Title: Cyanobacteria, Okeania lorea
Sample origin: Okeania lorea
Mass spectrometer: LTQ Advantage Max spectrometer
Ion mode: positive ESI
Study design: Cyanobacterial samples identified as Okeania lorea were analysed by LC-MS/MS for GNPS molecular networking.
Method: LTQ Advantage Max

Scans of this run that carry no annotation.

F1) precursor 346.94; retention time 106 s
(245.104 162)
(252.720 236)
(270.947 230)
(287.181 795)
(288.303 182)
(303.106 444)
(308.156 223)
(308.868 297)
(310.818 214)
(315.198 999)
(319.002 443)
(327.992 444)
(329.139 568)
(331.307 195)

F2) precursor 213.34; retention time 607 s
(84.907 22)
(86.885 69)
(95.009 27)
(96.938 303)
(108.982 226)
(116.944 17)
(133.009 17)
(135.067 26)
(149.144 49)
(159.096 55)
(171.197 19)
(177.169 199)
(188.776 46)
(195.042 999)

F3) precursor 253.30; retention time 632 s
(100.133 163)
(157.083 70)
(179.052 74)
(181.057 180)
(188.986 89)
(195.113 66)
(197.044 348)
(199.009 150)
(207.057 85)
(215.238 61)
(217.202 169)
(225.274 119)
(233.109 128)
(235.123 999)

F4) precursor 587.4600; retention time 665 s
(275.069 623)
(276.277 69)
(277.155 999)
(278.214 78)
(333.179 55)
(335.225 64)
(489.251 551)
(490.387 103)
(495.245 185)
(496.336 56)
(517.250 307)
(518.407 72)
(568.332 22)
(569.469 96)

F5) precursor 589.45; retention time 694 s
(275.083 557)
(277.077 999)
(278.065 71)
(335.195 40)
(337.290 40)
(338.197 23)
(489.295 581)
(490.401 112)
(497.334 154)
(498.414 26)
(553.243 25)
(570.663 29)
(571.352 122)
(572.315 21)

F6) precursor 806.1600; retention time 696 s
(291.270 21)
(427.057 28)
(445.105 19)
(480.212 20)
(498.069 143)
(499.044 40)
(516.017 88)
(659.259 89)
(660.231 999)
(676.628 26)
(677.348 659)
(786.994 30)
(788.154 147)
(789.243 25)

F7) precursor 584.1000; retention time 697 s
(362.172 371)
(430.369 287)
(453.918 229)
(469.435 279)
(493.325 370)
(504.670 268)
(524.389 211)
(538.414 216)
(539.016 235)
(542.367 269)
(551.332 246)
(552.406 286)
(565.329 736)
(566.232 999)

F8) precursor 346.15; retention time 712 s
(100.126 293)
(137.064 160)
(180.993 98)
(186.133 130)
(217.817 999)
(263.066 488)
(271.810 237)
(291.321 423)
(318.113 211)
(328.302 946)
(331.124 231)
(336.977 371)

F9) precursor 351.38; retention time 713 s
(195.184 41)
(235.073 419)
(253.188 191)
(263.104 14)
(281.134 482)
(301.855 23)
(315.233 69)
(332.755 94)
(333.361 999)
(335.972 10)
(337.082 16)

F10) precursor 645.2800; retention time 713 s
(527.472 12)
(541.440 14)
(571.342 223)
(572.315 210)
(573.358 13)
(583.390 19)
(585.380 67)
(595.385 18)
(599.331 203)
(601.312 999)
(602.409 36)
(613.445 26)
(626.671 14)
(627.331 45)

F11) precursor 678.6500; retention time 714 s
(350.384 618)
(351.355 536)
(451.005 155)
(452.831 162)
(505.356 170)
(506.916 198)
(544.544 184)
(581.659 178)
(587.231 195)
(635.334 165)
(642.095 274)
(646.193 252)
(660.260 999)
(661.490 403)

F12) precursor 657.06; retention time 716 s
(343.192 190)
(346.047 180)
(370.393 292)
(457.410 165)
(460.342 255)
(512.938 230)
(513.577 244)
(537.289 212)
(611.805 212)
(613.321 977)
(620.394 494)
(624.217 312)
(638.333 693)
(639.578 999)
